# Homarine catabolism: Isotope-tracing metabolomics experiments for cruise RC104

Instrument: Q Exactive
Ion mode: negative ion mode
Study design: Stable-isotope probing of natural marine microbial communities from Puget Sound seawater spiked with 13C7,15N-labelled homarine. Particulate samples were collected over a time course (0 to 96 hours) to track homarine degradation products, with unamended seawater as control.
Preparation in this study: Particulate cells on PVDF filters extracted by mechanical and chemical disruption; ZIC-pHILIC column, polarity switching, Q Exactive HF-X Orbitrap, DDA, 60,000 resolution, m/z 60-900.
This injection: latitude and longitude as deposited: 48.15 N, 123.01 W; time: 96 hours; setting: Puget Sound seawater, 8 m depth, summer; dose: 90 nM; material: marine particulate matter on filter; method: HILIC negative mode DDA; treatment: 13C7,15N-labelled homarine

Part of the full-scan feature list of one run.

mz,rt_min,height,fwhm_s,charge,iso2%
131.035,16.82,8.3e4,6,-,-
121.051,16.82,7.9e4,6,-,-
107.024,16.82,7.7e4,6,-,-
95.024,16.82,7.4e4,8,-,-
118.040,16.82,6.7e4,6,-,-
175.061,16.82,5.6e4,6,-,-
125.034,16.82,5.0e4,25,-,-
138.066,16.82,4.9e4,26,-,-
147.066,16.82,4.9e4,6,-,-
111.019,16.82,4.6e4,27,-,-
149.046,16.82,3.9e4,8,-,-
93.008,16.82,3.9e4,6,-,-
137.034,16.82,3.5e4,6,-,-
177.077,16.82,3.3e4,33,-,-
139.050,16.82,2.8e4,22,-,-
135.055,16.82,2.7e4,21,-,-
187.062,16.82,2.7e4,10,-,-
160.050,16.82,2.6e4,10,-,-
94.028,16.82,2.6e4,6,-,-
198.078,16.82,2.3e4,9,-,-
96.910,16.82,2.3e4,35,-,-
172.062,16.82,2.2e4,6,-,-
119.060,16.82,1.9e4,9,-,-
110.023,16.82,1.8e4,22,-,-
133.059,16.82,1.7e4,42,-,-
113.034,16.84,3.2e4,56,-,-
234.922,16.84,3.1e4,80,-,-
150.030,16.84,2.6e4,9,-,-
201.077,16.84,2.4e4,11,-,-
191.093,16.84,1.5e4,10,-,-
162.077,16.84,1.3e4,19,-,-
63.991,16.87,1.7e4,39,-,-
112.984,16.89,2.2e4,31,-,-
125.899,16.89,2.1e4,11,-,-
293.175,16.91,1.7e4,15,-,-
155.999,16.91,1.5e4,73,-,-
194.927,16.93,6.1e4,5,-,-
99.924,16.93,3.9e4,27,-,-
242.904,16.93,1.7e4,42,-,-
226.885,16.93,1.6e4,42,-,-
314.881,16.93,1.3e4,27,-,-
216.909,16.95,1.5e4,25,-,-
270.065,16.95,1.5e4,80,-,-
115.050,16.99,1.4e4,6,-,-
145.051,17.01,7.6e4,7,-,-
212.017,17.01,3.2e4,95,-,-
108.019,17.01,2.9e4,6,-,-
66.008,17.01,2.3e4,13,-,-
292.913,17.01,1.6e4,54,-,-
61.017,17.04,9.6e4,6,-,-
158.955,17.06,1.7e4,22,-,-
92.049,17.07,4.3e4,158,-,-
61.036,17.07,3.5e4,25,-,-
212.238,17.07,2.3e4,12,-,-
157.011,17.07,1.9e4,23,-,-
173.977,17.07,1.6e4,19,-,-
115.075,17.12,8.2e4,416,1,-
137.940,17.12,3.1e4,65,-,-
96.910,17.14,2.1e4,10,-,-
172.062,17.14,1.4e4,12,-,-
76.969,17.16,5.3e4,358,-,-
123.901,17.16,3.9e4,50,-,-
121.028,17.16,3.0e4,41,-,-
160.953,17.16,1.7e4,50,-,-
214.081,17.18,1.1e5,7,-,-
61.001,17.18,1.1e5,18,-,-
308.891,17.20,1.9e4,91,-,-
118.008,17.20,1.4e4,50,-,-
141.000,17.22,5.4e4,20,-,-
154.086,17.22,1.4e4,36,-,-
214.080,17.26,1.1e5,10,-,-
92.974,17.26,1.5e4,117,-,-
212.026,17.31,1.6e4,83,-,-
145.051,17.32,8.9e4,28,-,-
211.279,17.32,3.9e4,36,-,-
96.910,17.32,2.0e4,9,-,-
161.046,17.32,1.9e4,13,-,-
71.012,17.35,1.6e4,9,-,-
256.890,17.35,1.5e4,16,-,-
211.911,17.36,3.5e4,12,-,-
61.017,17.38,8.3e4,6,-,-
125.898,17.38,1.4e4,81,-,-
78.958,17.43,4.0e4,106,-,-
61.001,17.45,8.1e4,5,-,-
212.019,17.45,2.6e4,9,-,-
66.008,17.45,2.5e4,20,-,-
119.060,17.45,1.4e4,26,-,-
216.088,17.45,1.4e4,26,-,-
134.960,17.47,2.4e4,20,-,-
61.000,17.49,1.1e5,6,-,-
61.115,17.49,1.0e5,10,-,-
100.984,17.53,1.1e5,255,-,-
135.030,17.53,1.6e4,25,-,-
131.035,17.55,4.9e4,14,-,-
157.011,17.59,1.6e4,14,-,-
211.912,17.62,3.2e4,14,-,-
156.938,17.62,2.2e4,22,-,-
212.123,17.62,1.7e4,28,-,-
102.987,17.62,1.6e4,31,-,-
90.932,17.62,1.4e4,106,-,-
